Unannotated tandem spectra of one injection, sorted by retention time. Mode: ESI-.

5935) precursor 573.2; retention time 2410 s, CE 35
# mass/charge	norm. int.
183.0	1
413.2	31
431.3	100
433.2	2
435.2	15
527.3	2
555.5	2

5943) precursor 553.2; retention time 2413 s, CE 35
# mass/charge	norm. int.
165.2	3
167.0	25
195.1	10
327.2	3
357.4	3
373.3	1
375.2	100
385.2	9
415.2	2
433.3	2
506.2	2
506.9	12
509.2	2
535.4	2

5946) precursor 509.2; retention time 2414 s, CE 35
# mass/charge	norm. int.
175.0	4
215.0	3
333.2	5
335.0	6
337.4	3
347.1	3
359.2	2
377.3	18
447.4	3
449.4	6
462.2	4
463.3	100
465.3	17
491.1	27

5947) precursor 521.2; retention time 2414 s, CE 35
# mass/charge	norm. int.
283.1	7
284.0	8
341.1	4
345.7	10
360.3	6
389.1	30
390.1	100
390.7	7
444.3	2
450.0	3
475.6	3
478.2	12
485.7	5
504.2	23

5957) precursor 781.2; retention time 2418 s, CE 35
# mass/charge	norm. int.
489.3	16
531.2	13
533.2	2
633.1	1
693.2	100
695.2	1
736.3	2
736.9	15
737.6	1
763.1	1

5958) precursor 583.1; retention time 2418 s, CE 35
# mass/charge	norm. int.
168.1	8
239.1	8
257.1	7
283.1	10
301.1	94
371.2	21
397.2	8
415.3	78
433.2	100
507.2	32
521.3	15
539.3	11
551.2	25
565.3	50

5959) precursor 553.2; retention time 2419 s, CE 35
# mass/charge	norm. int.
167.0	100
179.1	4
195.2	6
327.3	7
357.2	5
375.0	80
375.8	4
385.2	33
389.1	4
391.1	9
403.2	8
415.3	10
507.0	12
535.4	7

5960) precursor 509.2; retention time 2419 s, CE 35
# mass/charge	norm. int.
175.0	3
283.1	9
333.2	5
335.2	5
347.3	6
377.4	15
429.0	3
447.2	19
448.6	5
449.4	6
462.4	12
463.3	100
465.2	59
491.1	63

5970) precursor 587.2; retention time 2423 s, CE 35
# mass/charge	norm. int.
241.3	6
373.2	18
399.4	11
407.4	5
409.5	5
411.2	8
417.3	100
458.2	5
459.4	9
525.2	28
527.3	32
539.3	54
543.3	99
569.3	47

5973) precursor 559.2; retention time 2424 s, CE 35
# mass/charge	norm. int.
177.0	15
221.1	100
337.3	4
515.0	3
540.7	1

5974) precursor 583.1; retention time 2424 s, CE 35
# mass/charge	norm. int.
168.0	11
239.1	10
283.1	10
301.2	69
371.2	16
389.3	13
414.2	11
415.3	94
433.2	100
507.2	20
521.4	13
539.2	13
551.3	34
565.2	41

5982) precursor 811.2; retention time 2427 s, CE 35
# mass/charge	norm. int.
563.3	37
605.2	100
767.0	38

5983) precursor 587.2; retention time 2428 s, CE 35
# mass/charge	norm. int.
304.8	6
373.1	10
399.2	7
417.3	84
423.3	3
457.4	3
525.1	8
527.3	12
539.3	34
541.3	6
543.2	100
550.6	3
569.3	34
569.9	5

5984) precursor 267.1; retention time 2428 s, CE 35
# mass/charge	norm. int.
86.9	50
179.0	100
193.1	2
205.1	5
223.2	5

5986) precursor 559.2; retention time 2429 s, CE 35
# mass/charge	norm. int.
177.1	16
221.1	100
235.1	2
337.2	4
383.2	1
515.3	3
541.3	1

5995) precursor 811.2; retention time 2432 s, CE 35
# mass/charge	norm. int.
519.2	1
561.2	1
563.3	21
605.3	100
723.3	2
766.5	4
767.1	21

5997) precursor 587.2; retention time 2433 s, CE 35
# mass/charge	norm. int.
304.7	5
305.5	5
343.2	7
359.2	4
373.2	14
399.2	7
417.3	69
507.4	7
521.3	9
525.3	12
527.2	14
539.3	57
543.2	100
569.3	30

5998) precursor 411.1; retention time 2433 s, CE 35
# mass/charge	norm. int.
187.1	3
191.9	9
207.1	31
234.1	3
240.9	4
249.1	5
305.1	7
311.3	4
323.3	4
351.2	100
367.2	53
369.3	21
387.7	3
393.1	3

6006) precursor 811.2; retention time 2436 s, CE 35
# mass/charge	norm. int.
519.2	6
561.3	3
563.3	15
605.2	100
723.2	8
766.4	3
767.1	26

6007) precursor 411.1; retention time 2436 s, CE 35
# mass/charge	norm. int.
119.9	4
162.9	10
192.1	9
207.0	23
241.2	7
249.1	3
320.7	4
324.8	5
351.2	62
365.2	3
366.0	8
367.2	100
393.2	8
396.3	5

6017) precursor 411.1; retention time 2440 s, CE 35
# mass/charge	norm. int.
153.0	3
162.9	4
192.1	4
207.1	24
241.0	18
249.0	6
321.2	2
339.1	2
351.2	32
367.0	100
369.4	9
393.0	4
395.4	2
396.2	4

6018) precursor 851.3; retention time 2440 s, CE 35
# mass/charge	norm. int.
267.2	4
376.3	1
415.0	2
582.6	8
583.3	100
689.4	2
763.0	1
765.3	2
788.2	1
805.6	1
806.4	1
807.5	3
832.3	1
833.6	3

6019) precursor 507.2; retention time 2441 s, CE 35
# mass/charge	norm. int.
157.0	2
175.0	3
193.1	2
315.0	3
327.2	7
331.4	2
345.2	5
421.2	5
427.3	2
447.3	7
461.3	100
462.7	1
463.4	3
489.3	6

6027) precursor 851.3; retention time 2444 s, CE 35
# mass/charge	norm. int.
267.1	2
415.3	4
563.5	1
583.1	100
583.8	1
669.4	1
689.4	2
807.4	2
827.2	1
832.4	2
833.4	2

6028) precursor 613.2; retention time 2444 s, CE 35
# mass/charge	norm. int.
195.1	4
209.1	6
254.2	3
305.1	6
357.3	11
403.3	4
405.0	100
433.3	8
445.3	7
451.2	30
459.2	10
473.3	35
566.8	17
594.6	4

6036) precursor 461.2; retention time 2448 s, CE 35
# mass/charge	norm. int.
241.1	2
329.2	2
367.3	3
373.2	4
415.2	100
425.3	1

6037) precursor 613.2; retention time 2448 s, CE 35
# mass/charge	norm. int.
209.1	12
357.3	7
405.1	100
433.3	15
441.3	7
444.1	8
445.3	10
451.2	36
457.3	6
459.2	17
473.2	36
566.7	31
569.0	15
595.4	12

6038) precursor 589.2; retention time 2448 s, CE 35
# mass/charge	norm. int.
189.1	2
241.1	7
265.2	5
285.1	4
373.3	26
399.2	25
417.2	100
527.3	30
529.3	32
540.6	2
545.3	45
553.5	5
570.8	4
571.4	41

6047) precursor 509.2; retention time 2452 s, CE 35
# mass/charge	norm. int.
166.9	5
272.1	4
283.1	5
311.1	100
346.1	2
347.1	3
447.1	5
449.4	4
462.4	12
463.4	87
465.2	24
473.4	3
490.0	4
491.2	18

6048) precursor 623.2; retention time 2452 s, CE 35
# mass/charge	norm. int.
285.2	27
329.0	21
443.3	23
447.3	56
459.3	23
461.2	39
507.4	49
532.7	27
577.5	97
578.4	24
579.3	100
595.5	89
605.5	34
614.4	33

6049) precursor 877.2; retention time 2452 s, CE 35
# mass/charge	norm. int.
271.2	1
415.4	1
547.3	14
565.4	10
715.3	100
727.5	1

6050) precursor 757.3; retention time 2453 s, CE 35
# mass/charge	norm. int.
463.0	19
486.1	27
488.4	23
540.5	21
557.5	19
579.0	38
591.2	23
628.0	31
669.2	25
697.6	27
711.3	24
713.3	100
734.9	41
739.5	29

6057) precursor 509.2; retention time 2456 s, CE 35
# mass/charge	norm. int.
167.1	4
283.1	3
296.0	1
311.1	63
329.1	1
333.3	1
347.4	4
447.3	1
463.3	100
465.3	8
491.1	11

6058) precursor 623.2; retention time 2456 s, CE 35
# mass/charge	norm. int.
291.3	11
300.2	9
370.9	7
375.3	11
461.1	10
477.0	9
494.2	9
551.6	18
577.0	50
579.1	100
586.4	15
593.1	10
595.1	25
605.4	8

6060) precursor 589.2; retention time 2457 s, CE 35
# mass/charge	norm. int.
241.1	7
285.1	5
373.2	22
399.3	27
417.2	100
527.4	29
529.3	41
540.3	3
543.6	2
545.2	52
553.4	2
557.1	3
570.5	3
571.3	37

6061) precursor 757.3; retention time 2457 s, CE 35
# mass/charge	norm. int.
272.3	26
525.9	21
526.8	20
541.0	18
577.4	24
581.6	24
595.0	21
671.6	20
676.9	20
711.2	24
712.4	58
713.4	100
716.6	19
739.3	19

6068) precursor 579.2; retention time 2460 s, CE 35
# mass/charge	norm. int.
345.0	12
371.1	100
375.1	14
381.3	33
383.2	78
399.6	16
417.2	10
437.3	9
518.6	10
531.3	11
532.6	27
533.2	37
535.2	13
561.3	19

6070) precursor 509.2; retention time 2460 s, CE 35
# mass/charge	norm. int.
167.1	3
283.0	4
311.1	32
329.4	2
333.3	2
347.2	7
423.1	1
447.3	3
449.3	2
463.2	100
465.1	6
490.6	2
491.3	9

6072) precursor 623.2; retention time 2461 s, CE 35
# mass/charge	norm. int.
285.2	19
371.3	29
419.3	16
461.5	10
491.2	12
493.7	14
494.5	20
533.4	36
535.2	21
551.4	12
577.3	30
579.2	100
595.5	11
605.1	41

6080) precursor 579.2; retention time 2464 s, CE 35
# mass/charge	norm. int.
209.1	2
297.3	1
371.1	100
375.1	1
383.2	2
532.0	2
532.9	46

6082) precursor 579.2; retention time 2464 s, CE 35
# mass/charge	norm. int.
210.2	3
343.7	3
371.1	62
372.3	100
375.2	3
376.1	3
381.3	5
383.3	6
492.3	3
505.4	4
532.7	37
534.0	67
535.2	4
543.4	3

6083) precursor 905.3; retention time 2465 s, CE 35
# mass/charge	norm. int.
371.1	100
371.7	2
421.1	1
481.2	1
532.1	2
537.2	2
624.4	1
631.2	1
708.6	1
718.4	2
859.3	2
860.5	2
861.6	1
887.4	1

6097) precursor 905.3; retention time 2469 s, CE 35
# mass/charge	norm. int.
371.1	100
537.3	2

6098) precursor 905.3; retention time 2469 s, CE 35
# mass/charge	norm. int.
371.3	100
372.2	2
533.1	2
537.3	6
538.4	4
663.3	1
707.4	1
784.2	1
844.7	1
862.6	2
887.6	5

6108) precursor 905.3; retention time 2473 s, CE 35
# mass/charge	norm. int.
371.3	100
537.3	2

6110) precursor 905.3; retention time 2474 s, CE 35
# mass/charge	norm. int.
341.9	3
371.2	100
372.2	41
534.1	5
537.2	7
538.3	16
572.5	5
588.4	4
726.3	5
735.5	5
771.5	9
820.3	3
862.3	4
884.2	13

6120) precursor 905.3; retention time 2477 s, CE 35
# mass/charge	norm. int.
315.1	4
371.2	100
372.2	9
537.7	11
538.5	9
580.8	9
581.5	3
625.5	4
644.0	5
674.2	4
861.6	4
862.4	15
887.1	6
888.3	7

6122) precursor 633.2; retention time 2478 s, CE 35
# mass/charge	norm. int.
433.2	1
444.3	1
459.6	1
460.3	1
471.1	2
586.2	5
587.2	11
589.3	100
614.5	2

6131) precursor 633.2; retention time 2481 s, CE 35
# mass/charge	norm. int.
301.2	2
433.3	2
434.2	1
586.7	4
587.5	3
589.3	100
589.9	1
615.2	2

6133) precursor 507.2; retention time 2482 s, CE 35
# mass/charge	norm. int.
331.2	2
345.2	3
421.1	1
447.3	2
461.3	100
463.1	5
488.4	1
489.3	3

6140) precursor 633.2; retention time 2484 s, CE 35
# mass/charge	norm. int.
199.1	1
253.2	1
271.2	1
294.2	1
360.6	2
372.3	1
432.0	1
433.3	2
434.2	2
543.3	2
587.3	1
589.3	100
614.3	3
615.4	2

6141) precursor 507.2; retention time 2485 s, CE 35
# mass/charge	norm. int.
283.1	1
331.4	1
345.1	3
421.3	1
461.2	100
463.2	3

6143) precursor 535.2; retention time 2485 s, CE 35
# mass/charge	norm. int.
168.8	9
299.5	6
329.4	13
354.9	5
359.5	14
373.2	100
395.2	6
403.2	6
404.3	6
413.4	6
437.4	11
461.4	7
475.2	10
517.3	14

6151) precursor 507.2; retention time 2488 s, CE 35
# mass/charge	norm. int.
345.1	2
461.3	100
463.1	2

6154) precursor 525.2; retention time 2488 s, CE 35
# mass/charge	norm. int.
175.0	2
331.3	3
349.3	100
361.2	2
362.2	3
363.3	2
463.4	10
465.3	1
481.4	4
507.4	15

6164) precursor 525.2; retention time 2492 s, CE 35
# mass/charge	norm. int.
175.0	1
187.2	1
331.4	4
349.3	100
361.3	3
362.4	3
363.3	2
437.3	1
463.3	12
481.3	4
506.1	2
507.3	15

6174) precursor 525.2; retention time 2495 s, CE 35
# mass/charge	norm. int.
175.0	2
200.2	2
201.2	2
272.2	2
311.1	1
331.2	2
347.4	2
349.3	100
361.1	3
362.2	7
463.4	8
481.3	2
489.3	3
507.4	22

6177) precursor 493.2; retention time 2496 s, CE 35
# mass/charge	norm. int.
155.1	17
199.0	100
241.1	1
293.2	10
403.4	1
433.2	1
449.1	1
475.4	1

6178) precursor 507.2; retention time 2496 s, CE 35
# mass/charge	norm. int.
166.9	1
311.2	7
347.3	5
423.1	1
462.6	8
463.3	100
465.2	9
486.7	2
490.5	2
491.3	4

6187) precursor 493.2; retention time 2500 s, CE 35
# mass/charge	norm. int.
155.0	17
199.0	100
233.1	1
293.1	9
449.4	1
475.3	2

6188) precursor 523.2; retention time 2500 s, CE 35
# mass/charge	norm. int.
155.1	5
160.9	1
199.1	32
229.0	1
241.1	4
270.9	7
301.1	21
343.2	2
347.3	4
357.3	2
361.1	100
479.3	3
505.4	2

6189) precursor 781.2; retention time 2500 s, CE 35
# mass/charge	norm. int.
737.3	100

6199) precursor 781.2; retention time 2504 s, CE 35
# mass/charge	norm. int.
737.3	100

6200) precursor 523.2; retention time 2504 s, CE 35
# mass/charge	norm. int.
155.0	4
199.1	40
241.1	5
271.0	6
301.2	19
343.2	1
347.2	2
357.1	1
361.2	100
475.4	1
476.9	1
505.3	1

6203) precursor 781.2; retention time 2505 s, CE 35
# mass/charge	norm. int.
661.4	1
737.3	100
738.4	39

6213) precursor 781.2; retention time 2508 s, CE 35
# mass/charge	norm. int.
737.3	100

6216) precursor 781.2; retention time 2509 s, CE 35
# mass/charge	norm. int.
661.2	3
695.5	1
737.3	97
738.4	100

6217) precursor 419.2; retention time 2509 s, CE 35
# mass/charge	norm. int.
153.1	1
177.0	1
201.0	3
239.3	5
257.1	2
259.2	2
327.3	7
345.3	100
347.3	4
357.2	4
365.3	6
373.2	1
383.3	27
401.4	6

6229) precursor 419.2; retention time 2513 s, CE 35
# mass/charge	norm. int.
201.2	1
239.2	3
257.4	1
263.1	3
290.1	1
327.3	4
345.3	100
347.3	1
365.3	9
373.2	2
375.0	1
383.3	27
388.4	1
401.3	6

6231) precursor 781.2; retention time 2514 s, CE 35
# mass/charge	norm. int.
563.3	3
661.3	6
737.3	100
738.3	94

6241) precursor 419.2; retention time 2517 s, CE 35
# mass/charge	norm. int.
201.4	1
211.0	2
239.3	5
290.3	2
327.0	7
331.3	2
345.3	100
347.3	3
365.3	10
371.3	2
373.1	4
375.4	6
383.3	19
401.3	10

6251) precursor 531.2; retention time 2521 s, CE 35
# mass/charge	norm. int.
157.0	17
159.0	5
163.1	17
175.0	6
177.9	12
179.1	9
193.1	44
201.1	6
217.0	34
259.0	5
277.1	47
319.2	47
337.2	100
513.4	7

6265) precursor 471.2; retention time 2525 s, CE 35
# mass/charge	norm. int.
383.2	100

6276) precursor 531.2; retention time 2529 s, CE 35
# mass/charge	norm. int.
157.0	7
163.1	12
175.1	10
178.0	7
193.1	39
195.1	5
217.1	18
259.0	9
277.1	51
301.2	10
319.2	39
337.1	100
339.2	8
513.2	7

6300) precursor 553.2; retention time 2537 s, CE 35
# mass/charge	norm. int.
357.2	100
505.3	1
535.2	6

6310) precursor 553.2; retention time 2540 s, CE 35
# mass/charge	norm. int.
345.2	2
357.2	100
505.3	1
535.3	4

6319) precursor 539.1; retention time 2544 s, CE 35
# mass/charge	norm. int.
187.1	22
217.2	20
303.6	26
321.3	23
339.3	56
340.5	23
377.8	55
435.5	34
452.6	34
479.0	77
498.4	100
499.9	94
521.3	32
522.3	25

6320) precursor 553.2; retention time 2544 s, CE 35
# mass/charge	norm. int.
195.1	1
345.1	2
357.1	100
505.3	2
535.2	6

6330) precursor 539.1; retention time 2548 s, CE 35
# mass/charge	norm. int.
217.2	70
283.0	41
321.3	14
334.3	14
339.1	14
376.1	18
377.3	82
378.0	17
395.6	16
432.4	13
478.3	60
479.2	23
521.5	100
522.5	40

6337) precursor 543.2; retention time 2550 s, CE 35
# mass/charge	norm. int.
176.1	5
191.1	14
201.1	1
202.1	1
217.0	4
235.1	100
259.2	1
379.2	16
397.1	11

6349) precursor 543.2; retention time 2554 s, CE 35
# mass/charge	norm. int.
176.1	4
191.1	11
201.1	2
202.1	2
217.1	6
235.0	100
379.2	13
397.2	11
525.2	1

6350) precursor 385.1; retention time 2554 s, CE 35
# mass/charge	norm. int.
249.2	11
267.1	100

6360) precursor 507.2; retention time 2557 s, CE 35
# mass/charge	norm. int.
461.3	100

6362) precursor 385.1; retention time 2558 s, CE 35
# mass/charge	norm. int.
249.1	9
267.1	100

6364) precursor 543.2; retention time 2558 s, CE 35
# mass/charge	norm. int.
176.1	4
191.1	8
201.1	2
217.0	5
235.1	100
379.2	14
397.2	13

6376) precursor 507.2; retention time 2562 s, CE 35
# mass/charge	norm. int.
447.2	2
461.3	100
463.2	1
489.0	1

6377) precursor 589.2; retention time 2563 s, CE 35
# mass/charge	norm. int.
173.1	17
301.2	15
403.2	27
413.3	27
414.2	63
415.3	18
431.3	54
432.2	100
433.2	33
449.4	12
450.3	22
543.3	8
545.3	9
571.4	9

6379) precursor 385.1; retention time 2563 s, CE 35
# mass/charge	norm. int.
249.1	8
267.1	100

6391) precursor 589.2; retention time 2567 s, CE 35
# mass/charge	norm. int.
173.0	17
301.2	22
403.2	11
413.2	45
414.2	65
415.3	30
431.2	51
432.2	100
433.3	36
450.2	31
543.2	21
545.4	15
547.4	18
571.3	13

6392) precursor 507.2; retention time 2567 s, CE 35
# mass/charge	norm. int.
157.0	1
160.9	2
175.0	2
331.3	3
389.4	2
427.3	2
447.3	6
461.3	100
463.2	1
471.5	1
489.2	9

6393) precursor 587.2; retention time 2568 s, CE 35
# mass/charge	norm. int.
173.0	13
197.1	3
293.1	2
305.2	1
347.3	1
413.2	64
431.2	100
449.2	20
543.2	3
568.3	1
569.3	4

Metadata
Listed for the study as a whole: Petroselinum crispum, blank sample
MS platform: LTQ-FT (Thermo Fisher Scientific)
Run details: tissue: root; organism: Petroselinum crispum; cultivar: Paramount; treatment: cultivation shelf grown
Title: LC-MS analysis of parsley
